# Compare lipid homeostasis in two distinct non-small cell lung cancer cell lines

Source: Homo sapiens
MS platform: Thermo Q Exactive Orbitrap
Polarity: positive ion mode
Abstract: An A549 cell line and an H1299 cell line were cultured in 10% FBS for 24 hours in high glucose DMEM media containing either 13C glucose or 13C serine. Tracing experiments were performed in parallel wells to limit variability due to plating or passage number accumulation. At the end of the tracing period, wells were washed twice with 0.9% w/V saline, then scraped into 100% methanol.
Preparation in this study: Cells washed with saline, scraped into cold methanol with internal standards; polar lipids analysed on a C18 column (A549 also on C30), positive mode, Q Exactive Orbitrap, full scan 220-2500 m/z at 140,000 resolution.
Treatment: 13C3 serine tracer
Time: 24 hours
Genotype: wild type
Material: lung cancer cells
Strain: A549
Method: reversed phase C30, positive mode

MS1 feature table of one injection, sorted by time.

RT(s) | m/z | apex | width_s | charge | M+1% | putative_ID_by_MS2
990 | 877.6356 | 1.9e6 | 9 | 1 | 47 |
990 | 714.6513 | 1.6e6 | 34 | - | - |
990 | 837.6412 | 1.2e6 | 12 | 1 | 36 |
995 | 724.5065 | 1.1e6 | 9 | 1 | 55 |
999 | 586.4383 | 4.3e6 | 8 | 1 | 43 |
1001 | 631.4963 | 5.1e6 | 7 | 1 | 46 |
1001 | 671.6087 | 2.2e6 | 15 | 1 | 53 |
1007 | 762.6709 | 1.4e6 | 69 | - | - |
1010 | 693.6005 | 5.6e6 | 7 | 1 | 42 |
1010 | 701.5624 | 4.6e6 | 9 | 1 | 50 |
1010 | 715.5820 | 3.6e6 | 8 | 1 | 37 |
1010 | 652.4491 | 2.8e6 | 8 | 1 | 50 |
1010 | 675.5901 | 2.3e6 | 6 | 1 | 45 |
1011 | 607.3912 | 1.6e6 | 7 | 1 | 40 |
1012 | 745.6591 | 1.5e6 | 74 | - | - |
1012 | 540.3320 | 1.0e6 | 73 | - | - |
1014 | 1194.8192 | 2.2e6 | 7 | 1 | 80 |
1014 | 1222.8500 | 1.6e6 | 7 | 1 | 69 |
1015 | 802.4908 | 9.7e5 | 13 | 1 | 45 |
1019 | 367.3356 | 1.5e6 | 4 | 1 | 31 |
1021 | 840.5883 | 1.0e6 | 14 | 1 | 54 |
1022 | 999.8703 | 1.5e6 | 9 | 1 | 70 |
1027 | 641.3029 | 2.9e6 | 7 | 1 | 28 |
1031 | 795.7087 | 2.2e6 | 14 | 1 | 56 |
1032 | 685.6238 | 5.1e8 | 12 | 1 | 49 | C44H81N2O3+
1032 | 730.6818 | 3.9e8 | 14 | 1 | 51 |
1032 | 667.6126 | 3.1e7 | 12 | 1 | 48 |
1032 | 716.6663 | 2.8e7 | 14 | 1 | 48 |
1032 | 744.6971 | 2.0e7 | 18 | 1 | 54 |
1032 | 707.6058 | 1.6e7 | 11 | 1 | 53 |
1032 | 879.6523 | 3.5e6 | 18 | 1 | 58 |
1032 | 703.5749 | 1.0e7 | 11 | 1 | 47 |
1032 | 742.6816 | 4.7e6 | 12 | 1 | 65 |
1032 | 723.5784 | 1.7e6 | 8 | 1 | 34 |
1032 | 706.5841 | 1.5e6 | 10 | - | - |
1032 | 773.7247 | 1.1e6 | 12 | - | - |
1033 | 384.3257 | 2.0e6 | 19 | - | - |
1033 | 386.3414 | 1.1e6 | 14 | 1 | 42 |
1034 | 734.6934 | 1.2e6 | 16 | - | - |
1035 | 705.5805 | 4.1e6 | 11 | - | - |
1035 | 827.5741 | 1.5e6 | 11 | - | - |
1035 | 738.7456 | 1.2e6 | 11 | 1 | 49 |
1036 | 665.6556 | 2.2e8 | 11 | 1 | 47 | C42H85N2O3+
1036 | 710.7131 | 8.4e6 | 12 | 1 | 52 |
1036 | 859.6831 | 1.3e6 | 11 | 1 | 55 |
1037 | 647.6429 | 3.0e6 | 14 | 1 | 53 | C42H83N2O2+
1037 | 724.7294 | 9.6e5 | 14 | 1 | 57 |
1038 | 706.5377 | 1.2e7 | 9 | 1 | 43 | PC 30:0, C38H76NO8P [M+H]+
1039 | 852.5875 | 1.2e6 | 23 | - | - |
1043 | 367.3356 | 5.0e6 | 7 | 1 | 31 |
1043 | 385.3460 | 1.0e6 | 6 | - | - |
1045 | 732.5536 | 9.9e6 | 29 | 1 | 47 |
1053 | 999.8703 | 1.1e6 | 10 | 1 | 77 |
1059 | 749.6859 | 1.3e6 | 33 | - | - |
1061 | 699.6400 | 6.8e6 | 9 | 1 | 51 |
1061 | 826.5723 | 4.0e6 | 12 | 1 | 50 |
1061 | 627.5349 | 1.1e6 | 7 | 1 | 49 |
1062 | 705.5902 | 1.0e7 | 8 | 1 | 52 | SM 34:0;O2, C39H81N2O6P [M+H]+
1062 | 707.5986 | 8.0e6 | 9 | - | - |
1062 | 758.5692 | 5.2e6 | 14 | 1 | 46 | PC 34:2, C42H80NO8P [M+H]+
1062 | 513.5370 | 3.4e6 | 6 | 1 | 37 |
1062 | 760.6921 | 3.0e6 | 27 | 1 | 56 |
1062 | 531.5475 | 2.9e6 | 6 | 1 | 36 |
1062 | 679.6717 | 1.7e6 | 9 | 1 | 58 |
1062 | 794.5460 | 1.6e6 | 11 | 1 | 52 |
1062 | 553.5298 | 1.1e6 | 4 | 1 | 33 |
1063 | 464.3734 | 1.5e6 | 29 | - | - |
1063 | 784.5850 | 1.2e6 | 10 | 1 | 55 |
1064 | 774.7063 | 1.7e6 | 35 | - | - |
1064 | 502.2927 | 1.2e6 | 7 | 1 | 33 |
1065 | 716.5226 | 2.0e6 | 8 | 1 | 46 |
1065 | 577.5188 | 1.2e6 | 8 | - | - |
1066 | 369.3514 | 1.1e7 | 5 | 1 | 28 | C27H45+
1066 | 981.8600 | 2.9e6 | 9 | 1 | 61 |
1066 | 732.6611 | 2.2e6 | 27 | 1 | 50 |
1066 | 840.5881 | 1.9e6 | 8 | 1 | 50 |
1066 | 540.3322 | 1.4e6 | 13 | 1 | 32 |
1066 | 762.6710 | 1.4e6 | 21 | - | - |
1067 | 1028.9331 | 5.1e6 | 26 | 1 | 69 |
1067 | 720.5536 | 3.1e6 | 6 | 1 | 48 | PC 31:0, C39H78NO8P [M+H]+
1068 | 703.5770 | 1.5e6 | 5 | - | - |
1068 | 742.5374 | 1.1e6 | 7 | 1 | 66 |
1070 | 858.4846 | 1.7e6 | 12 | - | - |
1071 | 685.4356 | 7.9e6 | 11 | 1 | 43 |
1072 | 251.0465 | 4.2e6 | 7 | 1 | 13 |
1072 | 742.4942 | 1.8e6 | 5 | 1 | 32 |
1072 | 725.6075 | 1.5e6 | 10 | - | - |
1072 | 708.5110 | 6.2e8 | 8 | 1 | 49 |
1072 | 663.4536 | 6.1e8 | 7 | 1 | 45 |
1072 | 694.4957 | 4.7e7 | 8 | 1 | 48 |
1072 | 327.0776 | 4.3e7 | 8 | 1 | 19 |
1072 | 722.5264 | 3.0e7 | 8 | 1 | 46 |
1072 | 1342.9273 | 2.9e7 | 7 | 1 | 95 |
1072 | 706.4959 | 2.1e7 | 7 | 1 | 73 |
1072 | 720.5107 | 1.9e7 | 7 | 1 | 54 |
1072 | 736.5417 | 1.4e7 | 9 | 1 | 53 |
1072 | 1325.9003 | 7.7e6 | 6 | 1 | 95 |
1072 | 383.1402 | 6.9e6 | 6 | 1 | 23 |
1072 | 607.3907 | 6.1e6 | 8 | 1 | 42 |
1072 | 750.5203 | 3.2e6 | 7 | 1 | 40 |
1072 | 1347.8811 | 2.8e6 | 5 | 1 | 92 |
1072 | 439.2028 | 2.5e6 | 6 | 1 | 27 |
1072 | 734.5279 | 2.2e6 | 8 | 1 | 47 |
1072 | 751.5527 | 1.7e6 | 9 | - | - |
1072 | 775.5495 | 1.6e6 | 11 | 1 | 51 |
1072 | 701.4100 | 1.3e6 | 10 | - | - |
1072 | 777.5682 | 1.3e6 | 10 | 1 | 45 |
1072 | 495.2648 | 1.2e6 | 7 | 1 | 26 |
1073 | 680.4799 | 7.0e7 | 7 | 1 | 47 |
1073 | 1370.9584 | 3.0e7 | 6 | 1 | 94 |
1073 | 1356.9433 | 3.2e6 | 6 | 1 | 105 |
1073 | 551.3292 | 1.3e6 | 7 | - | - |
1073 | 233.0360 | 1.1e6 | 7 | 1 | 17 |
1073 | 759.5236 | 1.1e6 | 11 | - | - |
1073 | 387.1349 | 1.1e6 | 7 | - | - |
1073 | 792.6063 | 1.0e6 | 9 | 1 | 63 |
1076 | 857.4813 | 3.7e6 | 11 | - | - |
1076 | 746.5700 | 2.5e6 | 14 | 1 | 51 |
1077 | 730.6817 | 9.6e7 | 17 | 1 | 51 |
1077 | 707.6058 | 1.6e7 | 3 | - | - |
1077 | 723.6002 | 1.4e7 | 9 | 1 | 53 |
1077 | 773.5372 | 1.0e7 | 10 | 1 | 49 |
1077 | 716.6661 | 7.2e6 | 80 | - | - |
1077 | 830.5227 | 5.1e6 | 9 | 1 | 58 |
1077 | 729.6647 | 3.2e6 | 3 | - | - |
1077 | 733.5553 | 1.6e6 | 3 | - | - |
1077 | 679.5756 | 1.2e6 | 3 | - | - |
1077 | 739.5722 | 1.2e6 | 3 | 1 | 65 |
1083 | 760.6917 | 2.3e6 | 14 | - | - |
1083 | 480.3082 | 1.4e6 | 9 | 1 | 24 | LPE 18:1, C23H46NO7P [M+H]+
1083 | 856.5396 | 1.0e6 | 11 | - | - |
1083 | 1148.3270 | 1.0e6 | 4 | 1 | 57 |
1088 | 772.7288 | 1.7e6 | 8 | 1 | 74 |
1089 | 713.6551 | 3.8e7 | 8 | 1 | 51 | C46H85N2O3+
1089 | 758.7129 | 3.0e7 | 8 | 1 | 55 |
1089 | 695.6438 | 2.1e6 | 7 | 1 | 66 |
1089 | 693.6865 | 1.2e7 | 10 | 1 | 50 | C44H89N2O3+
1090 | 684.2030 | 3.8e6 | 5 | 1 | 55 |
1090 | 1027.9139 | 2.1e6 | 11 | - | - |
1090 | 1057.9678 | 1.1e6 | 10 | 1 | 37 |
1091 | 983.8749 | 2.7e8 | 9 | 1 | 70 |
1091 | 1028.9327 | 9.8e7 | 11 | 1 | 73 |
1091 | 1005.8566 | 1.7e7 | 7 | 1 | 70 |
1091 | 1014.9171 | 5.9e6 | 9 | 1 | 68 |
1091 | 1042.9489 | 5.8e6 | 10 | 1 | 70 |
1091 | 1021.8304 | 1.8e6 | 9 | 1 | 86 |
1091 | 965.8647 | 1.2e6 | 9 | 1 | 73 |
1092 | 1008.9641 | 3.5e6 | 9 | 1 | 69 |
1093 | 963.9066 | 6.0e7 | 9 | 1 | 68 |
1093 | 1056.9640 | 1.4e6 | 10 | - | - |
1094 | 854.6035 | 1.7e7 | 12 | 1 | 52 |
1094 | 669.3340 | 3.0e6 | 6 | 1 | 32 |
1094 | 520.5085 | 1.6e6 | 6 | 1 | 53 | Cer 34:1;O2, C34H67NO3 [M+H-H2O]+
1094 | 538.5196 | 1.3e6 | 6 | 1 | 53 |
1094 | 876.5852 | 1.2e6 | 12 | 1 | 46 |
1094 | 522.5153 | 1.1e6 | 6 | 1 | 44 |
1096 | 880.6191 | 3.1e6 | 11 | 1 | 55 |
1097 | 708.5112 | 4.1e7 | 3 | 1 | 48 |
1097 | 663.4537 | 3.2e7 | 3 | 1 | 45 | Tris(2,4-di-tert-butylphenyl)phosphate, C42H63O4P [M+H]+
1097 | 680.4804 | 3.0e6 | 3 | 1 | 44 |
1097 | 694.4956 | 2.7e6 | 3 | 1 | 49 |
1097 | 327.0777 | 2.5e6 | 3 | - | - |
1097 | 773.5380 | 1.8e6 | 4 | - | - |
1097 | 723.5322 | 1.4e6 | 4 | - | - |
1097 | 736.5425 | 1.3e6 | 4 | 1 | 45 |
1097 | 706.4954 | 1.1e6 | 4 | - | - |
1097 | 720.5112 | 1.1e6 | 5 | - | - |
1097 | 707.4959 | 1.1e6 | 6 | - | - |
1098 | 812.5568 | 1.3e6 | 9 | 1 | 64 |
1100 | 756.5505 | 1.0e6 | 11 | - | - |
1100 | 734.5691 | 1.8e7 | 10 | 1 | 51 |
1100 | 838.5719 | 2.1e6 | 8 | 1 | 45 |
1103 | 782.5667 | 3.3e6 | 9 | 1 | 56 | C42H82NNaO8P+
1104 | 760.5847 | 6.4e7 | 9 | 1 | 49 | PC 34:1, C42H82NO8P [M+H]+
1105 | 708.5113 | 2.6e7 | 3 | 1 | 48 |
1105 | 663.4539 | 2.2e7 | 3 | 1 | 48 | C42H64O4P+
1105 | 786.6004 | 8.5e6 | 9 | 1 | 49 | PC 36:2, C44H84NO8P [M+H]+
1105 | 550.6283 | 5.5e6 | 6 | 1 | 38 |
1105 | 680.4807 | 2.4e6 | 3 | - | - |
1105 | 694.4962 | 1.6e6 | 3 | - | - |
1105 | 658.6246 | 1.5e6 | 12 | 1 | 47 |
1105 | 327.0777 | 1.3e6 | 3 | - | - |
1105 | 722.5266 | 1.2e6 | 3 | - | - |
1108 | 718.5381 | 4.5e6 | 9 | 1 | 46 | C39H77NO8P+
1110 | 744.5539 | 4.2e6 | 9 | 1 | 61 |
1113 | 768.5541 | 1.8e6 | 7 | 1 | 50 |
1116 | 254.2840 | 1.4e6 | 5 | 1 | 19 | C17H36N+
1119 | 537.5354 | 3.2e6 | 7 | 1 | 38 |
1119 | 582.5931 | 1.7e6 | 7 | 1 | 47 |
1120 | 625.5755 | 2.6e6 | 6 | 1 | 43 |
1121 | 670.6346 | 5.9e6 | 8 | 1 | 49 |
1123 | 1011.9066 | 4.6e6 | 13 | 1 | 72 |
1124 | 1056.9644 | 2.5e6 | 14 | 1 | 76 |
1126 | 991.9377 | 1.0e6 | 14 | 1 | 64 |
1129 | 758.2215 | 4.5e6 | 6 | 1 | 74 |
1134 | 385.3462 | 1.8e6 | 7 | 1 | 26 |
1134 | 774.6007 | 1.4e6 | 11 | 1 | 61 |
1134 | 793.5694 | 1.2e6 | 13 | 1 | 48 |
1134 | 445.4038 | 1.0e6 | 6 | 1 | 36 |
1135 | 708.6089 | 1.1e6 | 9 | - | - |
1135 | 981.8599 | 1.1e6 | 12 | 1 | 66 |
1135 | 732.5536 | 1.0e6 | 7 | 1 | 44 |
1135 | 816.5074 | 1.0e6 | 6 | 1 | 49 |
1136 | 563.4646 | 1.5e6 | 3 | 1 | 27 |
1138 | 741.6867 | 1.7e6 | 7 | - | - |
1138 | 895.6478 | 1.0e6 | 51 | - | - |
1139 | 786.7443 | 1.9e6 | 7 | 1 | 54 |
1140 | 1384.2207 | 9.9e5 | 6 | 1 | 61 |
1143 | 720.5898 | 1.0e6 | 12 | 1 | 45 | PC O-32:0, C40H82NO7P [M+H]+
1145 | 746.6066 | 1.8e6 | 12 | 1 | 44 |
1146 | 882.6352 | 2.3e6 | 12 | 1 | 52 |
1147 | 840.5880 | 2.4e6 | 7 | 1 | 55 |
1150 | 697.3658 | 7.2e6 | 3 | 1 | 29 |
1150 | 725.3973 | 1.4e6 | 3 | 1 | 38 |
1150 | 702.3211 | 1.3e6 | 3 | 1 | 34 |
1150 | 718.2948 | 1.1e6 | 3 | 1 | 24 |
1153 | 666.6869 | 1.3e6 | 8 | 1 | 54 |
1154 | 686.6553 | 2.6e7 | 9 | 1 | 51 |
1154 | 641.5979 | 1.8e7 | 8 | 1 | 45 | C42H77N2O2+
1154 | 621.6292 | 8.5e6 | 9 | 1 | 44 | C40H81N2O2+
1154 | 658.6248 | 7.5e6 | 7 | 1 | 42 |
1154 | 700.6717 | 1.9e6 | 8 | - | - |
1154 | 672.6402 | 1.8e6 | 9 | 1 | 49 |
1154 | 698.6537 | 9.9e5 | 21 | 1 | 38 |
1155 | 367.3356 | 2.1e6 | 6 | 1 | 28 |
1155 | 403.3123 | 1.6e6 | 7 | 1 | 34 |
1156 | 762.6003 | 3.8e6 | 13 | 1 | 47 | PC 34:0, C42H84NO8P [M+H]+
1158 | 746.5700 | 8.3e6 | 7 | 1 | 49 |
1160 | 788.6160 | 8.0e6 | 12 | 1 | 48 | PC 36:1, C44H86NO8P [M+H]+
1160 | 832.2405 | 3.3e6 | 5 | 1 | 76 |
1161 | 895.6480 | 1.1e6 | 43 | 1 | 57 |
1161 | 800.7607 | 1.0e6 | 6 | 1 | 61 |
1161 | 729.6699 | 9.8e5 | 33 | - | - |
1163 | 712.6713 | 6.4e6 | 11 | 1 | 43 |
1163 | 647.6447 | 2.0e6 | 12 | 1 | 49 | C42H83N2O2+
1164 | 684.6404 | 1.4e6 | 17 | - | - |
1172 | 565.5667 | 6.2e6 | 7 | 1 | 44 |
1172 | 610.6245 | 3.5e6 | 7 | 1 | 41 |
1172 | 734.6070 | 2.0e6 | 9 | 1 | 40 | PC O-33:0, C41H84NO7P [M+H]+
1172 | 706.5741 | 1.3e6 | 10 | 1 | 49 |
1175 | 702.6487 | 7.6e6 | 570 | - | - |
1180 | 939.8491 | 7.0e6 | 7 | 1 | 67 |
1180 | 985.9136 | 2.3e6 | 4 | 1 | 47 |
1181 | 919.8805 | 2.0e6 | 7 | 1 | 65 |
1183 | 769.7180 | 1.6e6 | 7 | 1 | 61 |
1184 | 814.7759 | 1.6e6 | 7 | 1 | 65 |
1184 | 906.2597 | 1.3e6 | 6 | - | - |
1184 | 907.2603 | 1.2e6 | 5 | 1 | 91 |
1185 | 640.5867 | 1.1e6 | 9 | - | - |
1185 | 612.5563 | 9.6e5 | 7 | 1 | 58 |
1189 | 1010.9224 | 1.5e6 | 9 | - | - |
1196 | 863.6577 | 1.1e6 | 8 | 1 | 56 |
1197 | 649.6606 | 3.6e7 | 8 | 1 | 46 |
1197 | 728.7023 | 7.4e6 | 8 | 1 | 45 |
1197 | 694.7183 | 5.8e6 | 9 | 1 | 49 |
1197 | 714.6869 | 1.2e8 | 9 | 1 | 51 |
1197 | 669.6292 | 8.1e7 | 8 | 1 | 47 |
1197 | 686.6554 | 3.3e7 | 8 | 1 | 48 |
1197 | 700.6715 | 7.2e6 | 9 | 1 | 52 |
1197 | 712.6712 | 3.1e6 | 12 | 1 | 39 |
1197 | 726.6851 | 2.7e6 | 8 | - | - |
1197 | 727.6875 | 2.1e6 | 9 | - | - |
1197 | 386.3416 | 1.1e6 | 9 | - | - |
1199 | 725.3965 | 5.4e6 | 4 | 1 | 33 |
1199 | 742.7183 | 3.1e6 | 8 | 1 | 50 |
1199 | 730.3520 | 1.3e6 | 4 | 1 | 39 |
1199 | 753.4279 | 1.2e6 | 3 | 1 | 33 |
1200 | 813.6842 | 2.1e6 | 11 | 1 | 62 | SM 42:2;O2, C47H93N2O6P [M+H]+
1204 | 980.2788 | 1.1e6 | 6 | 1 | 99 |
1206 | 939.8491 | 1.3e7 | 7 | 1 | 67 |
1206 | 984.9100 | 4.9e6 | 3 | 1 | 90 |
1206 | 919.8802 | 2.7e6 | 7 | 1 | 62 |
1207 | 787.6686 | 1.5e6 | 11 | 1 | 51 |
1209 | 965.8650 | 2.8e6 | 9 | 1 | 72 |
1209 | 1010.9229 | 1.8e6 | 9 | 1 | 89 |
1211 | 698.6280 | 1.5e6 | 5 | 1 | 55 |
1211 | 635.5608 | 9.9e5 | 6 | 1 | 36 |
1213 | 1012.9384 | 4.4e7 | 7 | 1 | 71 |
1213 | 947.9119 | 1.9e7 | 7 | 1 | 67 |
1213 | 989.8622 | 1.7e6 | 6 | 1 | 66 |
1213 | 992.9699 | 1.6e6 | 6 | 1 | 62 |
1214 | 967.8803 | 7.8e7 | 6 | 1 | 67 |
1214 | 1026.9551 | 3.0e6 | 7 | 1 | 72 |
1214 | 998.9231 | 2.4e6 | 7 | 1 | 69 |
1218 | 593.5980 | 5.8e6 | 6 | 1 | 42 |
1218 | 638.6561 | 3.4e6 | 6 | 1 | 43 |
1221 | 367.3357 | 1.8e6 | 6 | 1 | 36 |
1222 | 1054.2968 | 1.1e6 | 4 | 1 | 80 |
1228 | 642.6024 | 1.1e6 | 9 | 1 | 38 |
1229 | 828.6921 | 3.2e6 | 6 | 1 | 56 | C48H94NO9+
1230 | 810.6814 | 2.7e6 | 6 | 1 | 58 | HexCer 42:2;O2, C48H91NO8 [M+H]+
1230 | 850.6738 | 1.7e6 | 7 | 1 | 62 |
1230 | 1288.1131 | 1.5e6 | 5 | 1 | 75 |
1231 | 1266.1316 | 2.4e7 | 7 | 1 | 87 |
1231 | 1311.1895 | 1.1e7 | 7 | 1 | 92 |
1231 | 1246.1628 | 4.6e6 | 6 | 1 | 83 |
1232 | 815.6915 | 1.0e6 | 9 | 1 | 45 |
1233 | 648.6283 | 1.4e6 | 7 | - | - |
1233 | 650.6358 | 2.2e6 | 7 | 1 | 51 |
1233 | 632.6253 | 1.6e6 | 5 | 1 | 48 |
1233 | 630.6181 | 1.2e6 | 5 | 1 | 53 |
1236 | 742.7181 | 1.2e7 | 6 | 1 | 52 |
1236 | 677.6920 | 3.5e6 | 8 | 1 | 45 | C44H89N2O2+
1237 | 697.6615 | 7.0e6 | 6 | 1 | 49 |
1239 | 1012.9380 | 5.5e7 | 6 | 1 | 72 |
1239 | 1026.9546 | 3.7e6 | 7 | 1 | 70 |
1239 | 998.9228 | 3.2e6 | 7 | 1 | 64 |
1239 | 1011.9175 | 1.4e6 | 9 | - | - |
1239 | 1128.3161 | 1.1e6 | 5 | 1 | 105 |
1239 | 967.8801 | 1.0e8 | 7 | 1 | 69 |
1239 | 947.9116 | 1.9e7 | 7 | 1 | 71 |
1239 | 989.8621 | 3.6e6 | 7 | 1 | 69 |
1239 | 812.6975 | 2.4e6 | 5 | 1 | 65 |
1239 | 992.9700 | 2.0e6 | 7 | 1 | 68 |
1239 | 836.6859 | 1.3e6 | 7 | 1 | 48 |
1239 | 796.6931 | 1.2e6 | 5 | 1 | 64 |
1240 | 814.7046 | 3.2e6 | 5 | 1 | 53 |
1244 | 995.9117 | 3.4e6 | 6 | 1 | 68 |
1245 | 753.4274 | 2.8e6 | 6 | 1 | 38 |
1245 | 1040.9695 | 1.9e6 | 11 | 1 | 74 |
1245 | 624.6292 | 9.7e5 | 9 | 1 | 41 |
1249 | 648.6278 | 1.0e6 | 6 | 1 | 59 |
1252 | 1203.3363 | 1.1e6 | 5 | 1 | 90 |
1254 | 817.7064 | 2.0e6 | 13 | 1 | 42 |
1254 | 816.7025 | 1.3e6 | 14 | - | - |
1257 | 815.6998 | 2.4e6 | 14 | - | - | SM 42:1;O2, C47H95N2O6P [M+H]+
1258 | 650.6358 | 1.9e6 | 6 | 1 | 52 |
1258 | 648.6282 | 1.0e6 | 6 | 1 | 58 |
1259 | 668.6463 | 1.1e6 | 5 | - | - |
1266 | 607.5660 | 3.1e6 | 6 | 1 | 42 | C39H75O4+
1266 | 647.5586 | 1.9e6 | 6 | 1 | 50 |
1266 | 671.6373 | 1.4e6 | 8 | - | - |
1267 | 642.6027 | 1.7e6 | 7 | 1 | 39 |
1268 | 516.4773 | 1.4e6 | 5 | 1 | 35 |
1271 | 995.9116 | 4.5e6 | 7 | 1 | 74 |
1272 | 1040.9698 | 2.9e6 | 7 | 1 | 70 |
1279 | 652.6513 | 1.3e7 | 5 | 1 | 41 |
1279 | 634.6407 | 1.1e7 | 5 | 1 | 35 |
1279 | 650.6437 | 5.9e6 | 5 | - | - |
1279 | 651.6477 | 4.7e6 | 6 | - | - |
1279 | 632.6338 | 4.4e6 | 6 | - | - |
1279 | 633.6373 | 3.9e6 | 5 | - | - |
1279 | 674.6340 | 1.8e6 | 5 | 1 | 47 |
1283 | 699.5990 | 5.1e6 | 9 | 1 | 45 |
1283 | 744.6582 | 2.5e6 | 13 | - | - |
1283 | 781.4594 | 1.9e6 | 5 | 1 | 47 |
1292 | 654.6670 | 1.0e6 | 6 | 1 | 49 |
1303 | 654.6400 | 1.5e6 | 7 | 1 | 39 |
1317 | 923.8538 | 2.0e6 | 8 | 1 | 70 |
1317 | 680.6828 | 1.3e6 | 6 | - | - |
1317 | 662.6720 | 1.0e6 | 6 | 1 | 35 |
1320 | 1250.1365 | 3.3e6 | 7 | 1 | 91 |
1321 | 1295.1954 | 1.8e6 | 7 | 1 | 72 |
1326 | 1548.3869 | 1.4e6 | 8 | 1 | 118 |
1341 | 1250.1366 | 3.2e6 | 7 | 1 | 77 |
1341 | 1295.1948 | 1.3e6 | 8 | 1 | 90 |
1345 | 726.7108 | 1.1e6 | 287 | - | - |
1348 | 931.9168 | 3.1e6 | 8 | 1 | 70 |
1349 | 951.8853 | 1.2e7 | 6 | 1 | 69 |
1349 | 996.9438 | 8.9e6 | 6 | 1 | 69 |
1349 | 968.9134 | 2.8e6 | 6 | 1 | 79 |
1351 | 894.7549 | 1.5e6 | 9 | 1 | 64 |
1351 | 868.7392 | 1.2e6 | 6 | 1 | 61 |
1351 | 896.7677 | 1.1e6 | 8 | 1 | 55 |
1359 | 1250.1370 | 5.2e6 | 8 | 1 | 84 |
1359 | 1295.1949 | 2.4e6 | 8 | 1 | 86 |
1362 | 1042.8207 | 1.0e6 | 8 | 1 | 71 |
1363 | 1016.8050 | 1.6e6 | 9 | 1 | 77 |
1373 | 1044.8333 | 1.1e6 | 22 | 1 | 74 |
1374 | 768.7075 | 1.3e6 | 7 | 1 | 56 |
1374 | 796.7378 | 1.0e6 | 9 | 1 | 66 |
1377 | 794.7230 | 2.3e6 | 12 | 1 | 47 |
1377 | 820.7393 | 1.8e6 | 16 | 1 | 65 | TG 48:2, C51H94O6 [M+NH4]+
1377 | 822.7535 | 1.7e6 | 12 | 1 | 54 |
1377 | 1018.8162 | 1.3e6 | 13 | 1 | 76 |
1377 | 990.7887 | 1.2e6 | 7 | 1 | 58 |
1377 | 848.7698 | 1.1e6 | 15 | 1 | 68 |
1378 | 846.7545 | 1.1e6 | 14 | 1 | 52 |
1381 | 762.6704 | 1.6e6 | 228 | - | - |
1383 | 968.8065 | 1.6e6 | 15 | - | - |
1384 | 942.7890 | 3.6e6 | 10 | 1 | 63 |
1384 | 916.7737 | 2.6e6 | 9 | 1 | 64 |
1384 | 948.8014 | 2.0e6 | 8 | 1 | 70 |
1386 | 970.8161 | 1.8e6 | 13 | 1 | 76 |
1387 | 922.7862 | 7.3e6 | 7 | 1 | 63 |
1387 | 950.8169 | 3.3e6 | 7 | 1 | 79 |
1387 | 944.7954 | 2.4e6 | 10 | 1 | 54 |
1387 | 969.8092 | 1.1e6 | 15 | - | - |
1388 | 996.8350 | 9.7e5 | 17 | 1 | 63 |
1390 | 700.6294 | 5.1e6 | 7 | - | - |
1390 | 896.7705 | 4.3e6 | 6 | 1 | 63 | TG 54:6, C57H98O6 [M+NH4]+
1390 | 728.6617 | 6.9e6 | 10 | - | - |
1397 | 1064.8390 | 1.1e6 | 8 | 1 | 66 |
1403 | 926.8132 | 1.1e6 | 23 | - | - |
1404 | 898.7858 | 1.5e6 | 12 | 1 | 74 |
1408 | 829.7983 | 1.0e6 | 6 | 1 | 59 |
1409 | 848.7703 | 7.9e6 | 14 | 1 | 55 | TG 50:2, C53H98O6 [M+NH4]+
1409 | 876.8008 | 4.5e6 | 13 | 1 | 54 |
1409 | 950.8178 | 2.4e6 | 8 | 1 | 69 |
1411 | 822.7546 | 1.2e7 | 10 | 1 | 57 | TG 48:1, C51H96O6 [M+NH4]+
